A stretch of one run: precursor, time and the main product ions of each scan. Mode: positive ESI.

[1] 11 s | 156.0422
113.9636 100
156.0421 90
72.9374 72
131.9741 59
90.9477 29
114.9653 27
115.9640 11
132.9586 9
132.9759 9
74.0969 8
133.9747 6
96.9378 6
73.9380 5
91.9483 5

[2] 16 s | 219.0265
159.0505 100
82.9450 85
177.0611 82
62.9821 40
90.9766 20
98.9753 19
162.0508 15
116.9857 14
86.9931 10
87.9771 8
133.0374 8
203.0401 8
146.0692 5
80.9481 4

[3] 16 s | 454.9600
418.9815 100
396.9913 72
80.9480 30
96.9218 25
112.8959 18
381.0239 13
135.0032 11
150.9771 5
397.9966 4
140.0685 4
162.0503 3
199.9898 3
114.8934 3
419.9803 3

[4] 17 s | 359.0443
359.0436 100
269.0481 51
199.9904 18
287.0587 18
301.0377 14
204.0242 13
62.9821 10
132.0031 10
257.0482 8
255.0329 8
315.0538 5
146.0186 5
134.0187 5
138.0525 4

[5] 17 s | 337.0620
337.0615 100
204.0244 29
132.0032 17
279.0559 17
203.0766 14
175.0454 9
138.0524 8
217.0557 6
247.0664 6
221.0876 6
233.0508 6
178.0087 6
146.0188 6
164.0295 4

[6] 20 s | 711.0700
337.0617 100
353.0366 36
375.0166 32
204.0246 25
203.0770 13
279.0567 11
132.0036 10
385.8479 7
244.9834 7
233.0521 6
221.0877 6
57.0126 5
72.0052 5

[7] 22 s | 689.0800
315.0793 100
353.0357 29
396.9937 11
316.0833 6
257.0743 3
182.0424 2
331.0536 2

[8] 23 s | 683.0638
390.9833 100
315.0798 92
408.9840 36
337.0466 9
426.9901 9
236.1619 8
257.2849 8
72.0809 7
245.1788 7
216.8621 6

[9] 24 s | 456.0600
331.0443 100
287.0545 49
243.0647 22
225.0545 22
305.0659 18
269.0437 10
199.0754 7
261.0750 7
332.0469 3
349.0578 3
56.9652 3
337.0616 3

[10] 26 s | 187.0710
187.0712 100
175.0312 85
139.0388 33
166.0260 24
152.0285 11
56.9652 8
130.0337 8
148.0441 6
141.1020 4
125.0414 3
98.0601 2
161.0338 2
176.0334 2
127.0322 2

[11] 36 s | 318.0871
318.0891 100
231.0565 13
182.0428 12
291.9581 11
115.0756 10
259.0788 10
289.0589 9
184.0469 8
81.1136 7
85.0283 7
86.9794 6

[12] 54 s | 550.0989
188.0705 100
205.0969 38
146.0598 17
302.0188 6
112.0992 5
266.2797 3
517.8762 3
514.9719 3
77.0049 3

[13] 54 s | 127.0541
82.0656 100
81.0703 51
84.9597 43
116.9717 40
118.9674 40
57.9353 31
97.0877 29
100.9488 29
53.9392 28

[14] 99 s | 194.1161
194.1171 100
135.0440 46
58.0656 14
107.0486 2
136.0466 1
145.0279 1

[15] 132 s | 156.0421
156.0423 100
113.9636 99
72.9373 79
131.9744 42
115.9639 28
90.9477 27
114.9650 13
74.0965 9
130.0634 9
132.9587 7
73.9379 7
133.9738 7
116.0024 6
132.9776 6

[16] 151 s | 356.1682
356.1689 100
113.8376 3
172.9368 2
50.0020 2

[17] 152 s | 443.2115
383.1774 100
443.2115 83
340.1703 41
356.9742 7
130.0335 6
83.8946 5

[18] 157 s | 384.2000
220.1330 100
384.2034 63
192.1378 11
372.7808 6
102.0912 5
378.4659 5
83.9799 4
76.0364 4

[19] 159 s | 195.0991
135.0441 100
58.0656 29
113.9637 17
136.0474 15
131.9739 9
195.1017 8
71.9521 4
59.0625 4
53.0522 3

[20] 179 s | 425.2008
425.1994 100
365.1680 82
322.1620 21
366.1712 8
257.2056 6
253.7847 6
180.8099 6
101.8964 5
59.9018 5
67.8811 5

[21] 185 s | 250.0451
250.0455 100
232.1694 35
85.7946 5
76.5059 5
57.4613 5
66.2466 5
67.6202 4
58.7830 4

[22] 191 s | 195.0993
135.0439 100
113.9635 56
58.0655 34
131.9743 32
136.0475 22
195.1016 11
72.9374 10
130.9893 6
71.9522 5
181.1941 4
66.9508 3

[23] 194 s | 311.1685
311.1696 100
251.1365 89
208.1311 17
83.0217 8

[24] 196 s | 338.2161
338.2175 100
278.1822 70
235.1780 20
163.1746 15

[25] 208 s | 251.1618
251.1611 100
156.9950 7
229.0751 2
79.0869 1
109.0276 1
87.0235 1
52.0647 1

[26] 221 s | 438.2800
438.2845 100
274.2160 48
292.2272 5
251.1041 4
124.1115 3
190.2314 3
146.9925 2
55.0005 2

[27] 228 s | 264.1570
264.1568 100
232.1688 5
126.1432 2
217.1928 2
114.8603 2

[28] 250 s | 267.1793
267.1787 100
207.1466 23
83.0215 15
180.1038 2
87.0730 2
99.8646 2
80.8723 1
75.9441 1

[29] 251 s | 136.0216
136.0215 100
107.0855 11
93.0697 6
95.0853 5
107.0489 4
79.0545 3
114.0210 3

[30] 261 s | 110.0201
87.0041 100
67.0546 25
96.0091 15
72.9373 11
77.9990 5
81.0701 4
55.0547 4
68.0578 3
105.0034 3
90.9476 3
86.0065 2

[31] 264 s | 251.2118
69.0450 100
251.2116 100
185.1942 7

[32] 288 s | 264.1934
264.1934 100
232.1326 57
69.0451 5
223.8252 5

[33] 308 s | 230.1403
230.1400 100
192.9110 16
148.0874 13
210.9211 6
84.9601 5
124.0863 3
119.0013 3
58.0499 3
58.0661 3
50.0654 3

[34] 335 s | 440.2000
440.2031 100
271.8752 18
309.9717 16
425.1124 16
85.1147 13
54.0245 10

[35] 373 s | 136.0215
136.0215 100
109.0759 4
107.0852 4
70.9421 3
95.0601 3
93.0699 3
81.0698 2
95.0857 2
93.0180 2
56.9331 2

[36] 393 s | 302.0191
112.0994 100
70.0653 17
90.9475 9
72.9375 9
161.0119 8
57.0706 8

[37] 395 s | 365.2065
365.2060 100
62.9821 12
347.1963 11
253.0809 5
172.0458 3
225.0861 2
227.0064 2
116.9919 2
294.8029 1
77.9689 1
94.8583 1

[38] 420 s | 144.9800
121.9661 100
62.9294 19
103.9555 13
144.9822 3

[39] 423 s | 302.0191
112.0996 100
70.0654 29
114.9352 12
90.9478 10
72.9371 7
256.8837 5
302.0190 5
148.9772 5
124.9758 5
63.9192 5
75.9202 4

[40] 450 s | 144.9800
121.9661 100
62.9295 19
103.9556 13
144.9821 3

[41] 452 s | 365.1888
301.1458 100
319.1565 90
281.1192 24
299.1292 24
302.1479 11
279.1036 11
283.1357 10
337.1678 10
320.1583 8
301.1797 4
297.1141 3
72.9372 3
324.1615 3
249.0762 2

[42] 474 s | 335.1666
335.1665 100
333.1508 26
331.1349 13
90.9477 4
255.0667 3
283.1150 3
222.1317 3
91.9094 3
72.9374 2
92.9314 2

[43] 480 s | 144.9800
121.9661 100
62.9294 18
103.9555 14
144.9821 3

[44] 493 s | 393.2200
329.1774 100
347.1879 59
309.1489 26
327.1608 25
311.1651 12
348.1889 9
72.9376 7
210.1089 7
60.0735 6
83.9639 6

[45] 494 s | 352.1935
329.1763 100
309.1515 54
347.1879 33
307.1347 32
327.1608 30
325.1480 9
311.1670 9
343.9632 8
90.9473 6
80.9476 6
50.0685 6
56.0221 5
56.9462 5

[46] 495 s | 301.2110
112.0995 100
301.2110 56
70.0655 19
90.9475 8
72.9374 7
243.0072 7
261.0171 6
116.9504 5
157.0074 5
174.0081 5
130.9669 4
97.0763 4
296.3179 4

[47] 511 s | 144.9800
121.9660 100
62.9294 20
103.9555 14
144.9820 3

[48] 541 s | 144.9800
121.9661 100
62.9294 20
103.9555 15
144.9821 3

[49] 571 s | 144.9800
121.9661 100
62.9295 18
103.9554 13
144.9821 4

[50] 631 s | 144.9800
121.9662 100
62.9293 19
103.9557 16
73.3385 3
108.3936 3
74.7840 2
60.6256 2
101.5944 2
61.4233 2

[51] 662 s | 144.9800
121.9661 100
62.9294 20
103.9556 11
144.9821 4

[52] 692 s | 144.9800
121.9660 100
62.9294 17
103.9554 13

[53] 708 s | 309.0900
268.0615 100
227.0348 13
229.0139 11
309.0877 11
228.0191 9
269.0648 5
210.0086 5
251.0351 4
121.9660 3
204.0191 3
186.9926 3
138.9927 3

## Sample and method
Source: Mus musculus
Instrument: Q Exactive
Preparation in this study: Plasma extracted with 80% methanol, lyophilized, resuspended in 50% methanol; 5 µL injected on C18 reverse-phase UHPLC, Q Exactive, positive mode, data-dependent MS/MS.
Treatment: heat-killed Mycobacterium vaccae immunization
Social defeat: no (home cage control)
Method: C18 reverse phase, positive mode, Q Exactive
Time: day 64
Setting: chronic disruption of rhythms
Latitude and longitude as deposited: 40.10 N, 107.25 W
Material: blood plasma
Strain: C57BL/6N
Project: ONR Primary - plasma
Repository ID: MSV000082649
